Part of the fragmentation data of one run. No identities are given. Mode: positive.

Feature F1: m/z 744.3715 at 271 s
strong (above 20% of base peak): 120.0798 / 129.1019 / 173.1289 / 187.1045 / 201.1199 / 227.1041 / 247.1083 / 260.0862 / 283.1763 / 402.1635 / 529.2805 / 530.2821 / 532.2408 / 744.3746

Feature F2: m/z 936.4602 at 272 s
strong (above 20% of base peak): 227.1766 / 244.0920 / 313.1195 / 367.1526 / 413.1627 / 415.2122 / 470.2614 / 520.2403 / 527.2078 / 638.3501 / 771.3820 / 900.4490 / 934.4360 / 936.4669

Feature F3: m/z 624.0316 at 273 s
strong (above 20% of base peak): 622.0287
weak (below 20%): 393.9695 / 413.9754 / 455.9855 / 475.9930 / 477.9874 / 540.0034 / 541.0085 / 558.0143 / 624.0309

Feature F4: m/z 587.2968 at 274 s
strong (above 20% of base peak): 102.0572 / 110.0704 / 129.1018 / 136.0742 / 182.0811 / 199.1056 / 216.0588 / 227.1019 / 355.1640 / 454.7438 / 455.2420 / 518.7662 / 575.3042 / 575.8107

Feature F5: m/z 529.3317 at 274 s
strong (above 20% of base peak): 183.1144 / 200.1382 / 228.1338
weak (below 20%): 110.0728 / 129.1008 / 141.1015 / 155.1192 / 171.1106 / 189.1230 / 201.1224 / 215.1428 / 268.1651 / 302.2074 / 341.2155

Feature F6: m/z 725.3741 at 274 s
strong (above 20% of base peak): 169.0968 / 183.1483 / 200.1389 / 201.1353 / 211.1415 / 213.1615 / 226.1178 / 271.0579 / 274.1372 / 325.1868 / 546.9390 / 579.2886 / 579.6251 / 579.9522

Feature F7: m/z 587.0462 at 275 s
strong (above 20% of base peak): 110.0697 / 129.1029 / 136.0748 / 165.0516 / 198.0548 / 199.1057 / 355.1584 / 454.7429 / 455.2332 / 517.3298 / 518.7702 / 519.2708 / 575.3046 / 575.8118

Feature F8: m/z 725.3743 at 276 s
strong (above 20% of base peak): 120.0790 / 126.0538 / 175.1178 / 183.1471 / 200.1384 / 211.1429 / 228.1309 / 271.0608 / 274.1406 / 325.1851 / 547.2807 / 579.2937 / 579.6254 / 579.9553

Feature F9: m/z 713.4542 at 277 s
strong (above 20% of base peak): 120.0810 / 130.0612 / 143.1186 / 171.1111 / 200.1041 / 201.1221 / 284.1971 / 299.1701 / 313.1868 / 341.2131 / 370.2089 / 412.2524 / 483.2950 / 582.3615

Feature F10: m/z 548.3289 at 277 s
strong (above 20% of base peak): 110.0721 / 120.0787 / 129.1018 / 141.1015 / 143.1173 / 171.1118 / 173.1292 / 175.1182 / 199.1087 / 201.1239 / 211.1418 / 226.1557 / 541.3548 / 541.8594

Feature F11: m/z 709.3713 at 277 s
strong (above 20% of base peak): 110.0672 / 120.0788 / 159.0893 / 159.1121 / 171.1107 / 185.1306 / 219.1474 / 247.1440 / 271.0582 / 299.1726 / 319.1964 / 326.1462 / 376.1836 / 425.2177

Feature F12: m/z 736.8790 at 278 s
strong (above 20% of base peak): 110.0704 / 120.0801 / 136.0739 / 156.0754 / 159.0918 / 169.1350 / 187.1443 / 201.1235 / 229.1176 / 272.1785 / 326.1486 / 370.1701 / 415.1964 / 425.2158

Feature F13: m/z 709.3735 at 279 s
strong (above 20% of base peak): 110.0708 / 120.0807 / 129.1018 / 136.0764 / 159.0916 / 183.1482 / 219.1460 / 227.1040 / 229.1109 / 243.1203 / 247.1429 / 326.1478 / 376.1855 / 425.2132

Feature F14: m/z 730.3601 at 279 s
strong (above 20% of base peak): 110.0702 / 120.0802 / 129.1023 / 136.0746 / 159.0887 / 173.1233 / 182.0828 / 183.1497 / 185.1288 / 197.1276 / 214.1538 / 285.1282 / 298.1400 / 501.2361

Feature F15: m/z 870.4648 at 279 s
strong (above 20% of base peak): 126.0529 / 136.0741 / 167.0820 / 183.1481 / 211.1423 / 228.1316 / 272.1201 / 279.1331 / 325.1840 / 554.2783 / 603.3092 / 651.3353 / 651.8364 / 652.3381

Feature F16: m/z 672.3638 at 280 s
strong (above 20% of base peak): 110.0724 / 120.0819 / 129.1037 / 136.0739 / 159.0936 / 169.0982 / 173.1266 / 199.1801 / 201.1238 / 226.1158 / 229.1548 / 258.1401 / 500.2881 / 672.3618

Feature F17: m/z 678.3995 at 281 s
strong (above 20% of base peak): 110.0690 / 120.0799 / 129.1019 / 143.1190 / 171.1100 / 173.0905 / 184.1055 / 200.1390 / 201.1250 / 215.1391 / 226.1532 / 229.1199 / 270.1813 / 678.4057

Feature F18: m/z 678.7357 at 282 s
strong (above 20% of base peak): 120.0797 / 129.1018 / 136.0753 / 143.1169 / 171.1112 / 173.1288 / 215.1384 / 226.1554 / 228.1331 / 229.1180 / 359.2622 / 463.3040 / 587.3699 / 678.7297

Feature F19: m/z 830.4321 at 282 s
strong (above 20% of base peak): 155.0790 / 171.0736 / 201.1246 / 242.1469 / 320.1559 / 327.1644 / 398.2002 / 483.2870 / 511.2831 / 589.2947 / 590.3018 / 830.4348
weak (below 20%): 309.1562 / 417.2104

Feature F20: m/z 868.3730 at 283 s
strong (above 20% of base peak): 183.1482 / 200.1361 / 211.1450 / 213.0797 / 228.1339 / 243.1051 / 279.1344 / 325.1878 / 330.1368 / 425.2094 / 556.3055 / 602.7963 / 651.3364 / 651.8347

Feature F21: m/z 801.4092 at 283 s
strong (above 20% of base peak): 120.0810 / 129.1014 / 143.1166 / 171.1131 / 172.1183 / 173.1273 / 213.1569 / 271.0582 / 284.1954 / 300.1516 / 325.1844 / 328.1860 / 383.2542 / 423.2231

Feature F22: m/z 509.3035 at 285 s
strong (above 20% of base peak): 120.0802 / 129.1016 / 130.0858 / 143.1176 / 171.1121 / 173.0910 / 200.1373 / 201.1216 / 226.1532 / 229.1162 / 284.1226 / 359.2636 / 488.3056
weak (below 20%): 300.1534

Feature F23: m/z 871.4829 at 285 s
strong (above 20% of base peak): 229.1535 / 243.1086 / 312.1277 / 316.1825 / 330.1406 / 425.2125 / 443.2250 / 556.3121 / 625.3297 / 626.3168 / 643.3404 / 644.3458 / 651.3331 / 871.4805

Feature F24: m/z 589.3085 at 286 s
strong (above 20% of base peak): 102.0550 / 110.0691 / 120.0804 / 127.0847 / 129.1031 / 136.0743 / 143.1187 / 159.0893 / 173.1275 / 200.1357 / 201.1232 / 215.1328 / 229.1556 / 240.1290

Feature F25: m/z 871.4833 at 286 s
strong (above 20% of base peak): 226.0811 / 229.1545 / 243.1072 / 312.1280 / 330.1393 / 408.1871 / 425.2126 / 443.2243 / 556.3059 / 625.3257 / 626.3144 / 643.3386 / 644.3413 / 871.4814

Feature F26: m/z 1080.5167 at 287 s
strong (above 20% of base peak): 300.1600 / 387.1911 / 430.2285 / 440.2105 / 458.2206 / 459.2299 / 553.2941 / 571.3044 / 623.3002 / 685.3481 / 786.4009 / 909.4102 / 915.4356 / 1080.5228

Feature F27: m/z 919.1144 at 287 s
strong (above 20% of base peak): 204.0841 / 215.1461 / 313.1889 / 344.1114 / 366.1747 / 378.1262 / 415.1468 / 472.1660 / 473.1692 / 513.2791 / 543.2012 / 767.7823 / 888.8972 / 908.9819

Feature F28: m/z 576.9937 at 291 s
strong (above 20% of base peak): 129.1024 / 136.0763 / 171.1138 / 173.1256 / 177.0518 / 183.1479 / 197.1285 / 201.1253 / 202.1215 / 324.1617 / 337.1594 / 340.1790 / 341.1928 / 465.2166

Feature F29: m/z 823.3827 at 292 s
strong (above 20% of base peak): 101.0711 / 120.0803 / 171.0795 / 175.0863 / 200.1057 / 201.1251 / 213.0853 / 217.1167 / 306.1598 / 307.1668 / 334.1515 / 352.1480 / 463.1970 / 562.2673

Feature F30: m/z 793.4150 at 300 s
strong (above 20% of base peak): 126.0215 / 337.2513 / 355.2623 / 462.2643 / 463.2654 / 480.2743 / 481.2760 / 500.2106 / 518.2238 / 536.2322 / 538.2783
weak (below 20%): 501.2182 / 502.2611 / 520.2706

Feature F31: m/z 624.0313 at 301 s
strong (above 20% of base peak): 622.0289
weak (below 20%): 393.9696 / 475.9931 / 477.9875 / 540.0045 / 558.0144

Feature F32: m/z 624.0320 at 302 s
strong (above 20% of base peak): 622.0293
weak (below 20%): 393.9693 / 475.9929 / 477.9873 / 540.0052 / 558.0145

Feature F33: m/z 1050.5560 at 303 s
strong (above 20% of base peak): 462.2684 / 480.2761 / 481.2750 / 538.2775
weak (below 20%): 126.0217 / 337.2507 / 355.2622 / 463.2669 / 482.2789 / 500.2084 / 502.2538 / 520.2646 / 539.2821 / 997.4886

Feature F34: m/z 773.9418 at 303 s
strong (above 20% of base peak): 126.0209 / 337.2510 / 462.2646 / 480.2753 / 481.2780
weak (below 20%): 159.1152 / 161.1318 / 319.2405 / 338.2542 / 355.2610 / 463.2668 / 464.2645 / 482.2766 / 498.2854

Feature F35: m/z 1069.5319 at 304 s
strong (above 20% of base peak): 462.2669 / 480.2766 / 481.2798 / 498.2922 / 500.2143 / 518.2208 / 536.2303 / 538.2808 / 979.4777 / 980.4840 / 997.4927 / 998.4816 / 999.4987 / 1015.4944

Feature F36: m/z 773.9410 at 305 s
strong (above 20% of base peak): 126.0214 / 337.2497 / 355.2618 / 462.2657 / 480.2755 / 481.2780
weak (below 20%): 161.1301 / 319.2385 / 338.2531 / 356.2619 / 463.2669 / 464.2655 / 482.2766 / 498.2842

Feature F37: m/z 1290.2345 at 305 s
strong (above 20% of base peak): 462.2639 / 480.2752 / 481.2784 / 498.2863 / 1031.5809
weak (below 20%): 337.2513 / 463.2672 / 464.2753 / 482.2792 / 499.2858 / 500.2891 / 516.2946 / 1032.5787 / 1033.5989

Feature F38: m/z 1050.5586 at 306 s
strong (above 20% of base peak): 126.0207 / 462.2637 / 480.2739 / 481.2786 / 520.2645 / 538.2791 / 539.2812
weak (below 20%): 337.2563 / 463.2687 / 498.2869 / 502.2546 / 536.2584 / 982.4958 / 997.4944

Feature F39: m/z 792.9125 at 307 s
strong (above 20% of base peak): 126.0217 / 337.2495 / 355.2616 / 462.2643 / 478.2633 / 480.2767 / 481.2769 / 500.2089 / 518.2253 / 534.2110 / 535.2203 / 536.2362 / 538.2745 / 552.2241

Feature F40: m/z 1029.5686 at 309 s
strong (above 20% of base peak): 462.2644 / 478.2599 / 480.2750 / 496.2707 / 497.2735 / 514.2819
weak (below 20%): 126.0220 / 335.2345 / 353.2473 / 460.2481 / 479.2630 / 481.2779 / 498.2786 / 515.2872

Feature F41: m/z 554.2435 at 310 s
strong (above 20% of base peak): 536.2327 / 552.2284 / 554.2415
weak (below 20%): 126.0251 / 227.1301 / 500.2228 / 502.2217 / 504.2230 / 518.2267 / 534.2141 / 535.2238 / 537.2330 / 538.2349 / 552.7287

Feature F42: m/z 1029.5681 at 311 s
strong (above 20% of base peak): 462.2641 / 478.2598 / 480.2749 / 496.2700 / 497.2738 / 514.2818
weak (below 20%): 126.0216 / 335.2354 / 353.2453 / 460.2481 / 479.2625 / 481.2771 / 498.2776 / 515.2831

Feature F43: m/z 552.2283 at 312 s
strong (above 20% of base peak): 536.2325 / 552.2289
weak (below 20%): 110.0688 / 120.0775 / 136.0763 / 143.1135 / 148.0021 / 229.1536 / 500.2149 / 518.2214 / 519.2287 / 534.2173 / 535.2203 / 537.2372

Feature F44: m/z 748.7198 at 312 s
strong (above 20% of base peak): 185.1631 / 213.1591 / 214.1607 / 215.1369 / 242.1490 / 243.1327 / 258.1071 / 371.1911 / 407.1864 / 746.3790
weak (below 20%): 129.1004 / 186.1668 / 230.1131 / 678.3394

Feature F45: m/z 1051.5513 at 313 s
strong (above 20% of base peak): 480.2731 / 496.2738 / 518.2499 / 536.2632 / 537.2646 / 538.2773
weak (below 20%): 411.2464 / 460.2495 / 462.2715 / 484.2488 / 497.2759 / 520.2614 / 521.2709 / 539.2867

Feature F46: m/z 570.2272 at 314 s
strong (above 20% of base peak): 184.0685 / 516.1907 / 534.1896 / 535.2023 / 552.2277 / 553.2192 / 554.2188 / 554.2416
weak (below 20%): 120.0817 / 173.0856 / 185.1628 / 254.1505 / 500.1521 / 515.1893

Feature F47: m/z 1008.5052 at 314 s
strong (above 20% of base peak): 346.1047 / 459.1929 / 478.2609 / 480.2774 / 496.2701 / 497.2730 / 1008.5096
weak (below 20%): 126.0223 / 431.1918 / 462.2579 / 498.2779 / 514.2890 / 729.8818 / 749.8569

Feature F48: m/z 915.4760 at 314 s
strong (above 20% of base peak): 155.0783 / 172.1058 / 272.1720 / 274.1556 / 389.1808 / 474.2739 / 478.2629 / 487.2261 / 628.3216 / 822.9400 / 823.4435 / 823.9373 / 831.3889 / 915.4753

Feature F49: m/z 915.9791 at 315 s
strong (above 20% of base peak): 155.0787 / 213.1579 / 272.1747 / 302.1482 / 371.1707 / 389.1827 / 459.2256 / 487.2253 / 574.2543 / 615.3596 / 822.9407 / 823.4364 / 823.9410 / 915.9844

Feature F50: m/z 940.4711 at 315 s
strong (above 20% of base peak): 145.1004 / 173.0916 / 189.1236 / 274.1387 / 290.1705 / 311.1662 / 329.1814 / 356.1936 / 400.2188 / 473.1870 / 572.2539 / 590.2599 / 773.3835 / 874.4314

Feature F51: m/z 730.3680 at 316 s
strong (above 20% of base peak): 120.0770 / 129.0980 / 157.1330 / 185.1271 / 201.1200 / 229.1214 / 256.1273 / 298.2085 / 328.1846 / 484.1846 / 502.1938 / 503.2058 / 552.2973 / 706.2990

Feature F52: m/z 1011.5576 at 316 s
strong (above 20% of base peak): 478.2614 / 480.2756 / 496.2711 / 497.2762
weak (below 20%): 126.0209 / 335.2366 / 337.2497 / 460.2518 / 462.2680 / 479.2634 / 481.2746 / 498.2751 / 886.5476 / 1008.5036

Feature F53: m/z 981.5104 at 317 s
strong (above 20% of base peak): 120.0794 / 143.1161 / 171.1113 / 318.1817 / 362.1691 / 417.2495 / 429.2034 / 434.2373 / 532.2682 / 645.3546 / 662.3406 / 774.4054 / 775.3934 / 981.5092

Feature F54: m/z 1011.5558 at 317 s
strong (above 20% of base peak): 478.2619 / 480.2721 / 496.2719 / 497.2719
weak (below 20%): 126.0212 / 335.2373 / 346.1052 / 353.2487 / 460.2475 / 462.2639 / 479.2591 / 481.2789 / 498.2757 / 1008.5017

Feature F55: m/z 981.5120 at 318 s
strong (above 20% of base peak): 120.0803 / 155.0826 / 219.1493 / 226.1198 / 247.1422 / 318.1794 / 319.1813 / 362.1701 / 399.2191 / 417.2465 / 496.2726 / 518.2559 / 532.2767 / 774.3991

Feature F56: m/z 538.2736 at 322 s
strong (above 20% of base peak): 148.0035 / 411.2519
weak (below 20%): 129.1039 / 149.9989 / 393.2399 / 395.2471 / 412.2544 / 484.2425 / 502.2551 / 503.2646 / 518.2521 / 520.2527 / 521.2697 / 536.2600

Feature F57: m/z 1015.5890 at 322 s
strong (above 20% of base peak): 126.0201 / 462.2641 / 464.2813 / 465.2820 / 480.2749 / 481.2801 / 482.2802 / 496.2689 / 498.2868 / 583.3434
weak (below 20%): 335.2372 / 466.2780 / 478.2545 / 497.2717

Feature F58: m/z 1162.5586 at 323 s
strong (above 20% of base peak): 316.1519 / 532.2009 / 602.2298 / 619.2370 / 704.3243 / 714.3109 / 715.3328 / 732.3180 / 845.3967 / 846.4102 / 847.4147 / 916.4535 / 1045.4862 / 1162.5605

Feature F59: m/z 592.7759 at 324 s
strong (above 20% of base peak): 129.1007 / 173.1273 / 343.1611 / 344.1685 / 552.2281 / 553.2306 / 554.2455 / 555.2448
weak (below 20%): 120.0787 / 169.1321 / 215.0866 / 243.1271 / 518.2195 / 571.2383

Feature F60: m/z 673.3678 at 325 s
strong (above 20% of base peak): 120.0799 / 129.1021 / 166.0853 / 185.1270 / 197.1277 / 199.1078 / 201.1210 / 227.1013 / 268.1636 / 269.1649 / 286.1769 / 340.1850 / 367.2304 / 569.2906

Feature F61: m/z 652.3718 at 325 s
strong (above 20% of base peak): 127.0820 / 129.1039 / 187.1078 / 187.1528 / 201.1188 / 215.0993 / 229.1537 / 243.1348 / 442.2737 / 552.2079 / 555.2325 / 570.2043 / 572.2155 / 628.3718

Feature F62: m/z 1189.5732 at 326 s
strong (above 20% of base peak): 187.1077 / 226.1152 / 227.0986 / 263.1497 / 315.1573 / 328.1940 / 339.2057 / 480.2816 / 483.2723 / 512.2249 / 596.3072 / 915.3858 / 1073.4915 / 1187.6362

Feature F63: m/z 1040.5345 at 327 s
strong (above 20% of base peak): 337.2550 / 462.2670 / 463.2634 / 480.2761 / 502.2589 / 516.2837 / 520.2723 / 538.2791 / 539.2725
weak (below 20%): 395.2602 / 464.2769 / 481.2945 / 498.2839 / 521.2798

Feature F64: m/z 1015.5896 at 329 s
strong (above 20% of base peak): 462.2660 / 463.2690 / 480.2757 / 498.2851
weak (below 20%): 319.2399 / 337.2501 / 338.2512 / 464.2744 / 465.2740 / 481.2797 / 482.2774 / 499.2896 / 516.2956 / 517.2981

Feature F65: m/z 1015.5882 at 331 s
strong (above 20% of base peak): 462.2657 / 463.2690 / 480.2748 / 498.2846
weak (below 20%): 126.0189 / 319.2382 / 337.2492 / 338.2497 / 464.2724 / 465.2835 / 481.2788 / 482.2762 / 499.2888 / 516.2963

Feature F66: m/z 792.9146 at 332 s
strong (above 20% of base peak): 337.2504 / 462.2645 / 463.2668 / 480.2747 / 500.2113
weak (below 20%): 227.1416 / 319.2417 / 338.2557 / 464.2644 / 481.2798 / 501.2122 / 518.2175 / 538.2794 / 554.2446

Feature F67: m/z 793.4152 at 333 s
strong (above 20% of base peak): 337.2507 / 462.2650 / 463.2676 / 500.2106
weak (below 20%): 319.2389 / 338.2518 / 464.2665 / 480.2732 / 481.2751 / 501.2143 / 518.2230 / 538.2786 / 554.2456 / 560.2610

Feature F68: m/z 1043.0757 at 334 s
strong (above 20% of base peak): 462.2653 / 463.2669 / 480.2750 / 498.2859 / 538.2783 / 539.2817
weak (below 20%): 337.2506 / 464.2653 / 481.2762 / 499.2882 / 516.2939 / 520.2670 / 540.2761 / 1031.5841

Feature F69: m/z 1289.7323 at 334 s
strong (above 20% of base peak): 462.2657 / 463.2681 / 480.2742 / 481.2791 / 498.2845 / 516.2939 / 1031.5831 / 1032.5862
weak (below 20%): 337.2497 / 464.2655 / 499.2890 / 500.2863 / 517.3009 / 1033.5923

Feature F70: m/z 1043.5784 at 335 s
strong (above 20% of base peak): 337.2513 / 462.2651 / 463.2683 / 480.2744 / 498.2863 / 538.2785 / 539.2817
weak (below 20%): 464.2635 / 481.2801 / 499.2873 / 516.2968 / 520.2677 / 540.2798 / 1031.5796

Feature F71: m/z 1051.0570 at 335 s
strong (above 20% of base peak): 337.2490 / 462.2656 / 463.2681 / 480.2761 / 498.2840 / 520.2669 / 538.2767
weak (below 20%): 464.2668 / 481.2791 / 499.2880 / 500.2079 / 516.2974 / 539.2797 / 1031.5808

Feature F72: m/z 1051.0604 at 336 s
strong (above 20% of base peak): 337.2512 / 462.2651 / 463.2673 / 480.2743 / 481.2801 / 498.2839 / 520.2677 / 538.2763 / 539.2801
weak (below 20%): 338.2521 / 464.2675 / 500.2083 / 516.2927 / 1031.5875

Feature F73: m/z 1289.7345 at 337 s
strong (above 20% of base peak): 462.2645 / 463.2675 / 480.2747 / 481.2778 / 498.2844 / 499.2890 / 516.2976 / 1031.5864 / 1032.5864
weak (below 20%): 337.2506 / 464.2639 / 500.2830 / 517.3007 / 1033.5846

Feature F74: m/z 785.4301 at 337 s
strong (above 20% of base peak): 337.2503 / 462.2645 / 463.2679 / 480.2748 / 520.2665 / 538.2789 / 539.2828
weak (below 20%): 395.2529 / 413.2644 / 464.2644 / 481.2758 / 484.2448 / 502.2561 / 521.2723

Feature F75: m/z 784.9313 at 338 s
strong (above 20% of base peak): 337.2508 / 462.2646 / 463.2692 / 480.2767 / 520.2674 / 538.2792 / 539.2830
weak (below 20%): 413.2640 / 481.2816 / 484.2445 / 498.2861 / 502.2566 / 521.2703 / 540.2765

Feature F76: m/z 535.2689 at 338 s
strong (above 20% of base peak): 148.0023 / 319.2383 / 337.2518 / 338.2531 / 395.2523 / 413.2629 / 462.2654 / 463.2680 / 484.2478 / 500.2112 / 502.2553 / 518.2256 / 520.2646
weak (below 20%): 208.0616

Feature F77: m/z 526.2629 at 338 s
strong (above 20% of base peak): 148.0022 / 208.0607 / 227.1411 / 319.2390 / 337.2513 / 413.2612 / 462.2637 / 463.2680 / 474.2408 / 474.7412 / 484.2466 / 502.2511 / 520.2668 / 521.2665

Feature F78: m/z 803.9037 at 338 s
strong (above 20% of base peak): 337.2510 / 462.2646 / 463.2679 / 480.2737 / 516.1816
weak (below 20%): 126.0224 / 227.1398 / 319.2397 / 338.2491 / 464.2692 / 500.2118 / 518.1830 / 536.2010 / 538.2795

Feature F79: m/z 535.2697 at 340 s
strong (above 20% of base peak): 148.0031 / 337.2490 / 338.2532 / 395.2545 / 413.2631 / 462.2640 / 463.2684 / 484.2458 / 500.2113 / 502.2549 / 518.2241 / 520.2656
weak (below 20%): 126.0226 / 319.2390

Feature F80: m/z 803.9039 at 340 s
strong (above 20% of base peak): 337.2527 / 462.2633 / 463.2674 / 480.2743 / 518.1832
weak (below 20%): 319.2431 / 338.2549 / 464.2625 / 498.2824 / 516.1809 / 534.1912 / 536.1917 / 538.2772 / 554.2368

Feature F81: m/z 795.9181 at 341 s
strong (above 20% of base peak): 337.2505 / 462.2651 / 463.2661 / 480.2747 / 500.2121 / 538.2766 / 554.2432
weak (below 20%): 464.2613 / 501.2152 / 502.2589 / 519.2303 / 520.2692 / 539.2872 / 560.2657

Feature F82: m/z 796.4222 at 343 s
strong (above 20% of base peak): 337.2494 / 462.2648 / 463.2670 / 480.2730 / 500.2115 / 502.2536 / 520.2693 / 538.2811 / 539.2770 / 560.2644
weak (below 20%): 413.2659 / 464.2677 / 501.2152 / 554.2432

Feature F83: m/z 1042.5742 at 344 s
strong (above 20% of base peak): 462.2647 / 463.2687 / 480.2755 / 498.2865 / 538.2776 / 539.2804
weak (below 20%): 337.2510 / 464.2686 / 481.2756 / 499.2879 / 516.2991 / 520.2636 / 521.2640 / 1031.5864

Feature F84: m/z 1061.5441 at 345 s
strong (above 20% of base peak): 462.2653 / 463.2698 / 480.2761 / 498.2844 / 538.2767
weak (below 20%): 337.2521 / 369.1122 / 464.2748 / 499.2871 / 500.2930 / 518.1835 / 539.2857 / 540.2805 / 560.2640

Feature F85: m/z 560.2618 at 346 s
strong (above 20% of base peak): 337.2528 / 506.2278 / 524.2368 / 536.2361 / 554.2459 / 555.2496 / 558.2368 / 560.2640
weak (below 20%): 507.2384 / 522.2454 / 525.2439 / 534.1901 / 556.2254 / 557.2455

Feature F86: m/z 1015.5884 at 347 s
strong (above 20% of base peak): 462.2654 / 463.2690 / 480.2762 / 498.2849
weak (below 20%): 319.2396 / 337.2505 / 338.2583 / 464.2737 / 465.2822 / 481.2788 / 482.2751 / 499.2901 / 516.2949 / 554.2463

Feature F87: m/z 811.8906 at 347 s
strong (above 20% of base peak): 129.1023 / 320.2435 / 395.2427 / 462.2643 / 463.2695 / 480.2685 / 500.2145 / 501.2119 / 502.2484 / 520.2610 / 538.2820 / 554.2457 / 749.3368 / 767.8628

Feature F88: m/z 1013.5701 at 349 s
strong (above 20% of base peak): 462.2651 / 463.2696 / 480.2767 / 498.2834
weak (below 20%): 208.0600 / 227.1438 / 337.2526 / 366.1731 / 464.2719 / 481.2808 / 482.2898 / 499.2958 / 516.2977 / 554.2435

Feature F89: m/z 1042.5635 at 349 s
strong (above 20% of base peak): 462.2658 / 463.2661 / 464.2745 / 480.2801 / 498.2878 / 538.2822 / 539.2807 / 540.2792
weak (below 20%): 337.2491 / 499.2959 / 502.2498 / 516.2895 / 520.2729 / 556.2485

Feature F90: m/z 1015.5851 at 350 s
strong (above 20% of base peak): 337.2518 / 462.2662 / 463.2697 / 464.2783 / 480.2763 / 481.2788 / 498.2874
weak (below 20%): 319.2452 / 465.2807 / 482.2819 / 499.2900 / 500.2914 / 516.2965 / 517.2991

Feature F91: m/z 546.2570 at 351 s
strong (above 20% of base peak): 148.0024 / 199.1496 / 227.1416 / 462.2662 / 463.2693 / 500.2068 / 501.2318 / 502.2495 / 516.1815 / 517.1859 / 519.2297 / 520.2792 / 536.2090 / 536.2327

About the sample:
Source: Mus musculus
Instrument: maXis
Study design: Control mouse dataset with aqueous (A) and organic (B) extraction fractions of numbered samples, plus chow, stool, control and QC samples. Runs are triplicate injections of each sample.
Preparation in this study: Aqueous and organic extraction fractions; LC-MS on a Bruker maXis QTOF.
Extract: aqueous
Project: Mouse dataset
